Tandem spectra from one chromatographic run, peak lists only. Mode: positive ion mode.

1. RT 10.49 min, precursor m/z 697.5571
133.0873 <5>; 167.1251 <5>; 262.2499 <7>; 303.2691 <4>; 311.2917 <6>; 337.1009 <6>; 426.4051 <5>; 553.4191 <4>; 623.3780 <4>; 629.4144 <5>; 657.4580 <7>; 678.5927 <6>; 695.5363 <32>; 697.5602 <100>

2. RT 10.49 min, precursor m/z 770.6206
199.1698 <18>; 217.1319 <6>; 219.1022 <6>; 245.2340 <7>; 260.2341 <6>; 261.2440 <6>; 283.2627 <16>; 365.1300 <9>; 411.3683 <6>; 455.3515 <6>; 766.5921 <11>; 767.6005 <20>; 768.5864 <10>; 770.6209 <100>

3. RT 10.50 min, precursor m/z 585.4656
117.0876 <8>; 233.1706 <8>; 291.2128 <9>; 301.1784 <17>; 317.1672 <8>; 389.2508 <11>; 400.7629 <7>; 447.2920 <19>; 448.3029 <9>; 503.3195 <10>; 505.3295 <13>; 563.3665 <17>; 583.4478 <43>; 585.4651 <100>

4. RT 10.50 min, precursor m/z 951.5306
233.1779 <9>; 266.2541 <8>; 337.1075 <12>; 465.3711 <11>; 573.4204 <8>; 621.4069 <9>; 873.5954 <12>; 875.1076 <8>; 896.4816 <8>; 947.7386 <12>; 949.5532 <29>; 949.6530 <9>; 949.7327 <8>; 951.5307 <100>

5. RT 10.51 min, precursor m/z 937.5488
177.1096 <1>; 283.2644 <2>; 307.2635 <2>; 395.0278 <3>; 396.0281 <1>; 413.0324 <3>; 415.0318 <2>; 469.0947 <2>; 470.1053 <3>; 525.1691 <2>; 581.2264 <1>; 935.5329 <35>; 935.7806 <2>; 937.5500 <100>

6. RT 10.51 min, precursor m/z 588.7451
117.0916 <57>; 175.1285 <39>; 275.1615 <33>; 313.1999 <29>; 331.2143 <33>; 371.2382 <47>; 389.2487 <100>; 390.2527 <49>; 447.2943 <85>; 505.3319 <48>; 554.3668 <31>; 563.3854 <60>; 585.4634 <70>; 586.4609 <65>

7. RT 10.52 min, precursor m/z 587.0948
117.0904 <69>; 175.1350 <61>; 233.1735 <35>; 275.1590 <39>; 313.1933 <23>; 331.2118 <26>; 389.2539 <51>; 409.7671 <44>; 438.2869 <23>; 447.2908 <79>; 506.3405 <21>; 563.3741 <50>; 584.4636 <44>; 585.4543 <100>

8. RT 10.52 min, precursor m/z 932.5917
393.0061 <15>; 395.0244 <62>; 396.0228 <14>; 413.0344 <100>; 414.0403 <18>; 469.0946 <66>; 470.1008 <13>; 525.1600 <55>; 526.1595 <18>; 581.2236 <29>; 582.2256 <11>; 655.2966 <29>; 711.3583 <13>; 841.4933 <16>

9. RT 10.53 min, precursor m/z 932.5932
395.0228 <100>; 411.0139 <20>; 413.0337 <80>; 414.0338 <21>; 469.0938 <83>; 470.0994 <31>; 525.1576 <88>; 526.1575 <23>; 581.2216 <21>; 655.2914 <24>; 656.3074 <17>; 711.3551 <36>; 712.3645 <18>; 841.4943 <28>

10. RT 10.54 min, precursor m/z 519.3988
107.0849 <4>; 123.1243 <4>; 161.0937 <5>; 167.0496 <5>; 235.1297 <100>; 236.1291 <11>; 256.2529 <5>; 299.1590 <4>; 338.1093 <6>; 353.2621 <4>; 479.2216 <5>; 503.4012 <4>; 517.3870 <9>; 519.4025 <32>

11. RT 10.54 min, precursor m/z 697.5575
124.0891 <5>; 152.0764 <5>; 153.1220 <5>; 177.1174 <6>; 219.1796 <5>; 223.0937 <5>; 262.2468 <7>; 283.1109 <5>; 309.2740 <8>; 311.2901 <10>; 627.4341 <5>; 658.4647 <6>; 695.5435 <40>; 697.5587 <100>

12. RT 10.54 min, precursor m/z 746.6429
155.1464 <6>; 229.1920 <6>; 239.1454 <7>; 309.2756 <100>; 310.2818 <25>; 311.2932 <16>; 312.2864 <6>; 337.1015 <7>; 465.3668 <6>; 513.3817 <6>; 743.5391 <5>; 743.5966 <5>; 744.6471 <5>; 746.6454 <9>

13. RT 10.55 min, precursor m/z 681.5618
199.1689 <11>; 283.2632 <14>; 284.2642 <9>; 285.2646 <3>; 337.1028 <46>; 338.1062 <11>; 365.1358 <99>; 366.1380 <29>; 367.1366 <5>; 411.3541 <3>; 526.3924 <3>; 678.5109 <2>; 679.5510 <6>; 681.5605 <100>

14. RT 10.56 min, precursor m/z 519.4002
91.0550 <5>; 165.0492 <4>; 189.0426 <4>; 217.1214 <5>; 235.1301 <100>; 236.1376 <11>; 250.1508 <4>; 255.2300 <9>; 261.1085 <4>; 305.1709 <4>; 455.3153 <5>; 477.2723 <4>; 484.3332 <4>; 519.3971 <35>

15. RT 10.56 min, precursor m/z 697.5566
106.0751 <4>; 121.0980 <5>; 135.1171 <5>; 239.1414 <4>; 245.1051 <4>; 271.2681 <4>; 307.2003 <4>; 312.2521 <4>; 355.2801 <5>; 413.2048 <4>; 441.3393 <4>; 609.4383 <4>; 695.5721 <9>; 697.5554 <100>

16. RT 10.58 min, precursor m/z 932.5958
395.0232 <84>; 396.0287 <20>; 413.0354 <97>; 414.0398 <21>; 451.0892 <12>; 467.0764 <12>; 469.0975 <99>; 470.1036 <17>; 525.1616 <100>; 526.1582 <23>; 581.2212 <36>; 655.2947 <30>; 711.3558 <24>; 841.5074 <17>

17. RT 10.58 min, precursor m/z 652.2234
227.2015 <3>; 337.1039 <100>; 338.1075 <24>; 339.1089 <3>; 649.4943 <2>; 650.5202 <2>

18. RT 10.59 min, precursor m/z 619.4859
118.9722 <34>; 177.1095 <10>; 269.2517 <13>; 270.2421 <13>; 283.2648 <17>; 284.2660 <14>; 289.3549 <10>; 337.1379 <10>; 449.3354 <12>; 571.4382 <10>; 616.4498 <12>; 617.3765 <19>; 617.4506 <67>; 619.4844 <100>

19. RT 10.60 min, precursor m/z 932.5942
393.0073 <14>; 395.0220 <81>; 411.0185 <18>; 413.0368 <100>; 469.0947 <75>; 525.1547 <55>; 526.1572 <22>; 581.2250 <39>; 582.2153 <17>; 655.2936 <28>; 711.3483 <24>; 712.3638 <14>; 841.5100 <16>; 929.6567 <19>

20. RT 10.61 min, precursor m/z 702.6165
147.1152 <7>; 149.1315 <6>; 207.0975 <5>; 211.1715 <4>; 229.1882 <7>; 239.1461 <12>; 283.2672 <7>; 309.2764 <100>; 310.2786 <21>; 311.2890 <17>; 417.2173 <5>; 699.4911 <6>; 699.5472 <9>; 700.4861 <5>

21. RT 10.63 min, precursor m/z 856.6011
117.0912 <12>; 157.1228 <23>; 195.1478 <13>; 197.1099 <11>; 203.1258 <13>; 283.2725 <21>; 284.2701 <16>; 328.7494 <14>; 852.7180 <13>; 853.6304 <32>; 854.1257 <11>; 854.6302 <100>; 854.7141 <16>; 856.6077 <41>

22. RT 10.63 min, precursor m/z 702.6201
133.0891 <9>; 179.1385 <7>; 195.0726 <7>; 309.2768 <100>; 310.2802 <24>; 311.2926 <67>; 365.1344 <46>; 664.6443 <10>; 682.6188 <8>; 698.9921 <7>; 699.4844 <11>; 699.5585 <16>; 700.4579 <7>; 700.5551 <14>

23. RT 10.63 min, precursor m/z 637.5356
199.1687 <57>; 200.1705 <15>; 211.0925 <47>; 227.1990 <24>; 325.1993 <60>; 337.1052 <16>; 338.1145 <12>; 365.1346 <14>; 407.3741 <12>; 617.4536 <34>; 618.4502 <11>; 635.4775 <24>; 635.5347 <13>; 637.5339 <100>

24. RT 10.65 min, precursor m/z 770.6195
107.0838 <5>; 109.1008 <4>; 283.2651 <10>; 284.2671 <11>; 289.1807 <5>; 395.3746 <7>; 412.3588 <5>; 489.3283 <5>; 545.4077 <5>; 766.5775 <5>; 767.5905 <5>; 767.6648 <4>; 768.6071 <7>; 770.6213 <100>

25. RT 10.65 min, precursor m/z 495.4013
94.0717 <7>; 105.0336 <15>; 143.0747 <6>; 147.0596 <6>; 163.0754 <9>; 189.1677 <7>; 208.1407 <7>; 297.2807 <12>; 303.1458 <6>; 337.0938 <6>; 412.3582 <7>; 493.3643 <8>; 493.4338 <6>; 495.4006 <100>

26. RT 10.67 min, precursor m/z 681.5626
199.1672 <3>; 283.2628 <5>; 284.2639 <6>; 285.2672 <3>; 337.1027 <49>; 338.1064 <8>; 365.1358 <98>; 366.1371 <21>; 367.1432 <5>; 678.5342 <4>; 679.5461 <4>; 679.5856 <3>; 681.5616 <100>

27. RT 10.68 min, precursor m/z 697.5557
115.1137 <18>; 117.0905 <15>; 239.1533 <12>; 279.1205 <13>; 309.2750 <18>; 311.2887 <18>; 314.1999 <9>; 341.2092 <9>; 559.4339 <9>; 629.4483 <20>; 630.4160 <9>; 694.5268 <18>; 695.5443 <50>; 697.5535 <100>

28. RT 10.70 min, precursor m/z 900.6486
87.0460 <18>; 117.0908 <31>; 157.1231 <17>; 175.1311 <26>; 233.1792 <34>; 407.3026 <17>; 465.3420 <18>; 483.3483 <22>; 563.3701 <17>; 621.4137 <29>; 737.4966 <26>; 897.6704 <43>; 898.1787 <24>; 900.6583 <100>

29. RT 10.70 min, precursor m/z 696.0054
115.1109 <40>; 173.1546 <100>; 185.1414 <46>; 231.1947 <52>; 233.1794 <41>; 325.2722 <40>; 377.3206 <65>; 378.3341 <37>; 441.3413 <38>; 629.4444 <37>; 692.5272 <40>; 693.5059 <37>; 693.5361 <39>; 693.6029 <37>

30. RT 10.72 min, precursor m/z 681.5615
199.1701 <9>; 243.0986 <2>; 283.2632 <10>; 284.2678 <6>; 285.2655 <3>; 337.1045 <45>; 338.1071 <5>; 339.1130 <2>; 365.1348 <82>; 366.1353 <18>; 367.1429 <2>; 401.2286 <3>; 679.5420 <3>; 681.5609 <100>

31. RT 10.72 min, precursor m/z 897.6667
117.0912 <83>; 157.1210 <68>; 175.1320 <74>; 186.1225 <46>; 215.1446 <57>; 233.1729 <84>; 291.2118 <46>; 307.2581 <71>; 447.2925 <62>; 563.3792 <53>; 616.4601 <50>; 894.7222 <81>; 895.7266 <77>; 897.6572 <100>

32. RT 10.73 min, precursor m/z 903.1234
175.1376 <31>; 215.1423 <23>; 233.1723 <27>; 389.2484 <35>; 447.2890 <37>; 505.3353 <39>; 621.4135 <37>; 679.4580 <43>; 737.5021 <26>; 795.5384 <24>; 899.6730 <36>; 900.1442 <66>; 900.6739 <45>; 903.1193 <100>

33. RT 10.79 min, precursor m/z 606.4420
117.0919 <58>; 157.1234 <45>; 175.1335 <71>; 215.1486 <25>; 233.1733 <75>; 331.2105 <26>; 389.2487 <71>; 429.2767 <33>; 447.2923 <100>; 506.3297 <27>; 563.3856 <63>; 603.4434 <41>; 604.3542 <25>; 604.4606 <36>

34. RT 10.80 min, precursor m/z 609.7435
115.0750 <26>; 117.0920 <39>; 175.1354 <21>; 233.1716 <28>; 331.2052 <21>; 351.2196 <25>; 389.2486 <35>; 447.2911 <34>; 448.2960 <24>; 505.3299 <40>; 563.3743 <42>; 607.4738 <34>; 607.5187 <37>; 609.7459 <100>

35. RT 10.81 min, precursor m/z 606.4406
115.0764 <42>; 117.0896 <57>; 157.1229 <57>; 175.1323 <79>; 233.1729 <41>; 331.2113 <40>; 380.2464 <45>; 389.2460 <46>; 447.2925 <100>; 448.2960 <40>; 505.3350 <91>; 506.3414 <41>; 563.3745 <68>; 604.4633 <41>

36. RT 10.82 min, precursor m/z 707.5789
108.0838 <4>; 309.2751 <3>; 310.2853 <7>; 311.2921 <25>; 312.2964 <6>; 313.3002 <4>; 365.1348 <100>; 366.1386 <32>; 429.3359 <5>; 704.5146 <5>; 704.6006 <4>; 705.4939 <3>; 705.5594 <6>; 707.5781 <66>

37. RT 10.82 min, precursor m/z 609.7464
117.0894 <22>; 186.1260 <21>; 233.1719 <21>; 255.1544 <23>; 351.2247 <23>; 389.2505 <30>; 438.2856 <21>; 447.2896 <44>; 505.3373 <45>; 563.3727 <21>; 564.3790 <26>; 607.4718 <34>; 607.5179 <33>; 609.7476 <100>

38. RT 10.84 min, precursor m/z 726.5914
119.0817 <4>; 205.0866 <3>; 279.0888 <3>; 283.1972 <3>; 283.2613 <5>; 284.2654 <3>; 285.2704 <3>; 397.3808 <3>; 588.5364 <3>; 706.6421 <4>; 722.6358 <3>; 723.5730 <21>; 724.5795 <12>; 726.5934 <100>

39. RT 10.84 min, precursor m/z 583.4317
141.0551 <5>; 149.1199 <6>; 177.1240 <7>; 217.1984 <9>; 283.2605 <6>; 283.2983 <6>; 299.1606 <100>; 300.1646 <8>; 301.1780 <6>; 303.1888 <11>; 580.5012 <7>; 581.4293 <17>; 581.4754 <25>; 583.4282 <75>

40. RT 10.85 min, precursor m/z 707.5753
108.0528 <3>; 128.1551 <3>; 283.2606 <5>; 297.2346 <3>; 310.2797 <5>; 311.2917 <23>; 312.3032 <3>; 338.1000 <4>; 365.1345 <100>; 366.1382 <26>; 705.4622 <3>; 705.5137 <4>; 705.5574 <4>; 707.5793 <59>

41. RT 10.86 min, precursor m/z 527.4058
128.0625 <3>; 137.0938 <3>; 151.0739 <4>; 181.1239 <4>; 241.1207 <3>; 243.1340 <100>; 243.2907 <3>; 244.1391 <18>; 245.1470 <3>; 294.2307 <3>; 525.3475 <3>; 525.4036 <6>; 525.4492 <3>; 527.4017 <60>

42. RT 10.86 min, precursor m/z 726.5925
137.1333 <4>; 190.1619 <4>; 283.2622 <10>; 284.2630 <9>; 285.2664 <6>; 291.1583 <4>; 297.1008 <6>; 411.2930 <4>; 496.8294 <3>; 657.4453 <4>; 692.5674 <4>; 723.5708 <29>; 724.5689 <16>; 726.5928 <100>

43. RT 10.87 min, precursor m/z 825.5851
261.2111 <8>; 283.2631 <15>; 297.2842 <13>; 298.2785 <7>; 335.2171 <10>; 337.1009 <13>; 545.3830 <7>; 764.5569 <10>; 808.5794 <14>; 822.7049 <8>; 823.5316 <8>; 823.6063 <7>; 823.6710 <8>; 825.5851 <100>

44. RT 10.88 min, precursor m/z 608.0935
117.0916 <52>; 175.1328 <67>; 215.1451 <27>; 233.1744 <70>; 313.2014 <34>; 331.2054 <28>; 389.2506 <68>; 409.2616 <38>; 447.2882 <69>; 448.2928 <34>; 505.3329 <88>; 561.3623 <40>; 563.3760 <100>; 605.4747 <30>

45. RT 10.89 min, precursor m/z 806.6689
113.1301 <8>; 133.0851 <8>; 208.1290 <7>; 221.1331 <7>; 279.2334 <10>; 283.2612 <55>; 284.2660 <9>; 289.2513 <9>; 307.2639 <100>; 308.2699 <13>; 309.2762 <22>; 323.2544 <8>; 365.1269 <8>; 804.6904 <8>

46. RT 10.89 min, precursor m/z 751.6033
177.1089 <7>; 207.1361 <7>; 209.1154 <7>; 227.2008 <13>; 239.1467 <6>; 309.2773 <7>; 310.2784 <18>; 311.2891 <49>; 312.3000 <10>; 455.3253 <6>; 629.4715 <9>; 749.5581 <8>; 749.6706 <9>; 751.6056 <100>

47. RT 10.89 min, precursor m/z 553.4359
95.0481 <8>; 112.0843 <8>; 125.0949 <11>; 125.1123 <8>; 149.0949 <8>; 159.1580 <8>; 160.1201 <10>; 186.8994 <8>; 217.1539 <13>; 243.0978 <12>; 243.1382 <18>; 550.6294 <43>; 551.6323 <26>; 553.4419 <100>

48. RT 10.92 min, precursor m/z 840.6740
165.1291 <4>; 173.1155 <5>; 207.1004 <6>; 227.2005 <100>; 228.2028 <16>; 337.1086 <10>; 359.2766 <5>; 467.3106 <4>; 505.4081 <5>; 527.4185 <12>; 528.4092 <9>; 795.5726 <6>; 837.6230 <7>; 840.6625 <31>

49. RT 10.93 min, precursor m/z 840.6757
133.0870 <17>; 177.1123 <5>; 215.1776 <9>; 227.1981 <100>; 228.2024 <10>; 243.1338 <6>; 271.2593 <5>; 283.2616 <6>; 315.2905 <7>; 365.1385 <8>; 822.6082 <6>; 837.6453 <11>; 837.7103 <9>; 840.6727 <38>

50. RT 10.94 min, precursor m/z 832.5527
123.0419 <5>; 215.1767 <8>; 284.2701 <5>; 291.2213 <6>; 309.2777 <49>; 311.2818 <6>; 549.4333 <6>; 764.5655 <100>; 765.5682 <34>; 766.5725 <14>; 829.5889 <6>; 829.6522 <5>; 830.5728 <15>; 830.6534 <8>

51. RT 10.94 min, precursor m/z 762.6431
283.2621 <100>; 284.2671 <14>; 307.2645 <23>; 308.2648 <3>; 309.2789 <3>; 323.2542 <3>; 337.0995 <6>; 338.1174 <3>; 339.2568 <2>; 351.2926 <2>; 445.2357 <3>; 509.4125 <2>; 759.5939 <2>; 760.5961 <3>

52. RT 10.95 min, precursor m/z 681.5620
267.1304 <2>; 283.2617 <6>; 284.2666 <8>; 285.2675 <4>; 337.1039 <54>; 338.1063 <11>; 365.1357 <98>; 366.1392 <19>; 679.5461 <23>; 681.5640 <100>

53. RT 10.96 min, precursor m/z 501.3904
93.0722 <10>; 103.0591 <7>; 121.1053 <12>; 131.0832 <6>; 133.1063 <7>; 145.0984 <10>; 159.1191 <7>; 189.0949 <7>; 199.1693 <9>; 205.1587 <11>; 206.1624 <7>; 258.1070 <7>; 271.0843 <6>; 501.3888 <100>

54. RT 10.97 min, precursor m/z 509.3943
107.0842 <6>; 130.1616 <5>; 133.1007 <5>; 147.1189 <7>; 155.1023 <7>; 191.1408 <5>; 227.1385 <100>; 227.2853 <10>; 228.1422 <14>; 229.1427 <5>; 256.2686 <6>; 277.1480 <5>; 467.4229 <7>; 506.2987 <5>

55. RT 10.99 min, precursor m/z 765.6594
177.1120 <3>; 271.2661 <3>; 283.2607 <100>; 284.2652 <17>; 285.2679 <2>; 307.2622 <14>; 308.2659 <2>; 309.2760 <2>; 763.5706 <3>; 765.6537 <6>

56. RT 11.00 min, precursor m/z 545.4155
85.1024 <10>; 134.1046 <10>; 194.1208 <9>; 199.1682 <30>; 233.1143 <87>; 260.1311 <10>; 261.1342 <15>; 263.1534 <10>; 283.2635 <27>; 337.1060 <16>; 396.3596 <8>; 543.4238 <13>; 543.4714 <8>; 545.4125 <100>

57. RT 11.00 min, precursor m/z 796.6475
117.0941 <7>; 133.0854 <4>; 175.1292 <5>; 227.1989 <100>; 228.2041 <16>; 311.2786 <3>; 315.2471 <3>; 337.1057 <9>; 403.2986 <3>; 453.4276 <3>; 483.3760 <5>; 513.3588 <3>; 793.6102 <3>; 796.6451 <20>

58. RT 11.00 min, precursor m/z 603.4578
99.0795 <4>; 233.1765 <4>; 261.1060 <3>; 283.2596 <3>; 297.2380 <4>; 317.1693 <8>; 318.1637 <4>; 319.1859 <100>; 320.1892 <20>; 365.1367 <4>; 389.2499 <5>; 563.3719 <5>; 601.4500 <7>; 603.4567 <30>

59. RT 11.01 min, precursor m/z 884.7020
87.0658 <5>; 133.0845 <9>; 175.1332 <5>; 183.2123 <6>; 227.1989 <100>; 228.2056 <23>; 271.2586 <4>; 316.7009 <5>; 543.3969 <4>; 545.4122 <10>; 547.4359 <5>; 569.4003 <5>; 881.6679 <8>; 884.6978 <40>

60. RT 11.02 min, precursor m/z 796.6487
133.0827 <5>; 221.1393 <3>; 227.1991 <100>; 228.2030 <19>; 337.0945 <5>; 353.2277 <3>; 369.2274 <3>; 457.3276 <3>; 487.3831 <3>; 727.4929 <3>; 793.5843 <7>; 793.6323 <3>; 794.5655 <7>; 796.6446 <25>

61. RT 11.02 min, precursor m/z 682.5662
283.2624 <4>; 337.1034 <38>; 338.1078 <19>; 339.1184 <4>; 365.1357 <100>; 366.1371 <43>; 367.1389 <6>; 401.2297 <4>; 403.2539 <3>; 527.4101 <4>; 679.4900 <4>; 679.5455 <31>; 680.5582 <13>; 682.5638 <79>

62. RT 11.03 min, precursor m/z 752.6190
227.2008 <100>; 228.2008 <5>; 283.1806 <6>; 283.2624 <4>; 309.2762 <7>; 311.2963 <8>; 312.2944 <6>; 337.1031 <6>; 411.3638 <6>; 471.3177 <4>; 749.5008 <4>; 749.5655 <11>; 749.6562 <4>; 752.6146 <41>

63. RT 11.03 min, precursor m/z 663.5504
121.1013 <5>; 267.1223 <5>; 283.2568 <9>; 309.2749 <8>; 311.2930 <29>; 312.2980 <15>; 325.2082 <11>; 337.1024 <7>; 365.1317 <7>; 385.2259 <11>; 661.4595 <11>; 661.5036 <10>; 661.5437 <11>; 663.5458 <100>

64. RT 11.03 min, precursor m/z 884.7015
134.0926 <7>; 175.1392 <13>; 183.2086 <11>; 225.1594 <8>; 227.2003 <100>; 228.2017 <21>; 271.2264 <11>; 271.2635 <8>; 329.1905 <7>; 359.2736 <11>; 365.1259 <15>; 881.6324 <8>; 882.6569 <9>; 884.6996 <55>

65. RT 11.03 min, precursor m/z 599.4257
105.0721 <7>; 151.1085 <21>; 261.1846 <8>; 315.1597 <9>; 317.1668 <7>; 319.1874 <63>; 343.2304 <13>; 365.1316 <13>; 443.3477 <100>; 444.3474 <31>; 485.3636 <29>; 486.3553 <11>; 597.4573 <13>; 599.4287 <31>

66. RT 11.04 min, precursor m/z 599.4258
133.1017 <9>; 151.1127 <9>; 205.0851 <9>; 243.1757 <9>; 315.1526 <6>; 319.1871 <50>; 443.3474 <100>; 444.3529 <17>; 485.3580 <9>; 486.3515 <7>; 501.3872 <6>; 597.4400 <7>; 597.4706 <7>; 599.4319 <13>

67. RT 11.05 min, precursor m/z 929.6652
115.0775 <27>; 117.0905 <47>; 157.1212 <83>; 175.1297 <62>; 233.1715 <24>; 273.1834 <29>; 505.3441 <28>; 616.4581 <25>; 764.5665 <24>; 848.6177 <25>; 926.6759 <41>; 927.1794 <38>; 927.6407 <28>; 929.6724 <100>

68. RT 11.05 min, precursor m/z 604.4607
261.1128 <2>; 297.2794 <4>; 317.1722 <2>; 319.1873 <100>; 320.1899 <20>; 321.1906 <2>; 365.1370 <6>; 447.2891 <2>; 601.4381 <2>; 604.4530 <7>

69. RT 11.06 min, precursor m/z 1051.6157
187.0956 <5>; 209.1041 <4>; 379.0018 <5>; 453.0367 <6>; 454.0300 <5>; 487.2254 <5>; 529.3761 <8>; 576.9228 <4>; 640.2203 <7>; 695.2849 <7>; 910.6877 <5>; 1047.7870 <6>; 1049.5997 <16>; 1051.6201 <100>

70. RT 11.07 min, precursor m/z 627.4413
115.0744 <52>; 117.0912 <54>; 157.1217 <55>; 175.1317 <93>; 279.1971 <54>; 279.2331 <55>; 307.2639 <53>; 389.2444 <97>; 438.2847 <66>; 447.2902 <66>; 563.3668 <55>; 621.4213 <100>; 624.4652 <67>; 625.4655 <98>

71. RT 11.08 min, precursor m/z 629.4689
233.0732 <4>; 283.2606 <100>; 284.2602 <7>; 307.2655 <6>; 319.1832 <5>; 320.1928 <4>; 371.2409 <4>; 389.2546 <7>; 447.2967 <4>; 505.3330 <6>; 563.3769 <5>; 621.4196 <6>; 627.4794 <6>; 629.4727 <15>

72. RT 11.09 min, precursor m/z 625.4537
117.0926 <82>; 157.1226 <24>; 175.1321 <48>; 211.0905 <23>; 215.1461 <44>; 233.1747 <64>; 389.2442 <37>; 445.2775 <22>; 447.2910 <59>; 448.2857 <32>; 505.3304 <67>; 621.4205 <52>; 623.4655 <100>; 623.5243 <77>

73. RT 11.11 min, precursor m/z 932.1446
99.0797 <29>; 117.0900 <23>; 175.1332 <22>; 186.1234 <46>; 206.1384 <25>; 215.1437 <21>; 244.1686 <31>; 621.4148 <38>; 679.4556 <33>; 737.5034 <30>; 929.1666 <60>; 929.6688 <89>; 930.1669 <54>; 932.1448 <100>

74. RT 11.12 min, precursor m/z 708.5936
142.9042 <2>; 217.1239 <3>; 227.1990 <56>; 228.2036 <13>; 295.2677 <2>; 311.2961 <6>; 313.3057 <3>; 315.2493 <2>; 365.1341 <100>; 365.1822 <3>; 366.1373 <20>; 705.5336 <2>; 705.6472 <5>; 706.4806 <2>

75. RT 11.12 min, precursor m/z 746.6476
135.1178 <5>; 205.0835 <5>; 247.2410 <5>; 251.0919 <5>; 309.2787 <100>; 310.2817 <35>; 311.2928 <18>; 312.2983 <6>; 425.3708 <6>; 470.3257 <5>; 743.5727 <12>; 743.6221 <5>; 744.5411 <22>; 746.6399 <13>

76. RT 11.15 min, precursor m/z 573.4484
261.1070 <11>; 261.1437 <100>; 262.1522 <13>; 283.2632 <19>; 287.1611 <16>; 289.1738 <13>; 311.2909 <12>; 317.2091 <13>; 337.1032 <14>; 365.1367 <22>; 411.3667 <23>; 412.3589 <14>; 571.4323 <15>; 573.4558 <64>

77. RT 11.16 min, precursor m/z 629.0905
117.0919 <11>; 175.1328 <16>; 186.1226 <11>; 233.1737 <12>; 283.2616 <100>; 307.2610 <14>; 389.2464 <10>; 447.2892 <19>; 505.3305 <18>; 563.3723 <12>; 621.4131 <11>; 627.4576 <12>; 627.4916 <11>; 629.0905 <52>

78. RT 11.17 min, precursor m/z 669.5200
105.0731 <6>; 228.1984 <6>; 309.2773 <17>; 323.2556 <27>; 325.2000 <17>; 365.1341 <24>; 385.2343 <31>; 387.2470 <7>; 411.2836 <7>; 635.4956 <6>; 666.5684 <29>; 667.4845 <13>; 667.5533 <22>; 669.5238 <100>

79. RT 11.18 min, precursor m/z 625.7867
115.0760 <22>; 117.0913 <71>; 175.1327 <68>; 186.1241 <28>; 215.1436 <22>; 233.1724 <62>; 389.2468 <74>; 447.2919 <70>; 448.2949 <24>; 505.3318 <72>; 563.3743 <42>; 621.4182 <62>; 623.4606 <22>; 623.5195 <100>

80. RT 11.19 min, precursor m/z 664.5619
227.1988 <100>; 228.2011 <7>; 263.1664 <6>; 311.2911 <8>; 312.2969 <6>; 325.1947 <12>; 359.2929 <5>; 365.1336 <7>; 399.2990 <5>; 549.3350 <5>; 602.4561 <4>; 661.4654 <22>; 662.4648 <18>; 664.5597 <53>

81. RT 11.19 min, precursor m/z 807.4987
283.2630 <11>; 284.2624 <4>; 307.2608 <3>; 309.2791 <4>; 323.2593 <2>; 337.1026 <35>; 338.1055 <7>; 381.2559 <6>; 493.3836 <100>; 494.3863 <33>; 495.3896 <5>; 748.5594 <2>; 804.6018 <2>; 805.6204 <2>

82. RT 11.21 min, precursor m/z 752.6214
183.2115 <2>; 227.1993 <100>; 228.2041 <9>; 748.5759 <6>; 749.5756 <8>; 750.5809 <7>; 752.6161 <16>

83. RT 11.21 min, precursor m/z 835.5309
227.1963 <3>; 309.2759 <4>; 365.1334 <68>; 366.1391 <14>; 367.1408 <4>; 381.2574 <4>; 493.3834 <100>; 494.3880 <28>; 495.3900 <5>; 833.6802 <4>

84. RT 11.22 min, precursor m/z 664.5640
185.1306 <5>; 225.0715 <6>; 227.1995 <100>; 228.2030 <10>; 255.2320 <4>; 283.2594 <4>; 301.2142 <4>; 311.2924 <10>; 312.2930 <4>; 365.1358 <7>; 602.4436 <6>; 661.4722 <20>; 662.4660 <9>; 662.5408 <4>

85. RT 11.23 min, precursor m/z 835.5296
175.1321 <3>; 226.9507 <2>; 259.8586 <2>; 309.2765 <7>; 365.1339 <72>; 366.1373 <12>; 367.1438 <3>; 381.2598 <3>; 493.3822 <100>; 494.3876 <25>; 495.3836 <7>; 547.4118 <3>; 833.6992 <3>

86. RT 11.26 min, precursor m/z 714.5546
133.0828 <11>; 227.1967 <16>; 280.2588 <5>; 283.2578 <6>; 307.2600 <11>; 309.2731 <7>; 323.2539 <17>; 406.2587 <9>; 429.2871 <6>; 711.5314 <11>; 711.6096 <6>; 712.5140 <6>; 712.5760 <8>; 714.5559 <100>

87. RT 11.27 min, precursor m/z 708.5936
227.1991 <100>; 228.2022 <16>; 283.2607 <3>; 365.1343 <39>; 366.1342 <8>; 367.1453 <3>

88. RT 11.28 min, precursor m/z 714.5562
90.0704 <5>; 189.1652 <5>; 227.1978 <11>; 228.2012 <9>; 247.2029 <6>; 307.2523 <8>; 309.2747 <10>; 313.1207 <7>; 323.2575 <8>; 431.2722 <6>; 711.5472 <8>; 711.5856 <9>; 712.5892 <8>; 714.5563 <100>

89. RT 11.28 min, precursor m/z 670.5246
307.2610 <23>; 309.2793 <24>; 323.2580 <27>; 325.1963 <11>; 365.1364 <13>; 383.2107 <10>; 385.2401 <10>; 386.2366 <14>; 387.2159 <12>; 387.2516 <29>; 388.2581 <11>; 667.4907 <15>; 668.5497 <11>; 670.5288 <100>

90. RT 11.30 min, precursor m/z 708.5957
227.1998 <100>; 228.2036 <13>; 311.2933 <2>; 312.2953 <2>; 365.1339 <28>; 366.1408 <6>; 708.5861 <16>

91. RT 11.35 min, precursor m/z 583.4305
133.1048 <6>; 239.1373 <25>; 259.2423 <10>; 279.2512 <8>; 283.2686 <9>; 297.1432 <9>; 299.1617 <7>; 307.2555 <6>; 379.2437 <10>; 523.4125 <35>; 524.4130 <18>; 580.6669 <10>; 581.4740 <100>; 583.4269 <21>

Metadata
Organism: Homo sapiens
Mass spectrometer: maXis
Study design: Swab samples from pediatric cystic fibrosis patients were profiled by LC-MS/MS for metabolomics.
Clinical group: pediatric cystic fibrosis
Method: maXis LC-MS/MS
Study: Pediatric CF samples
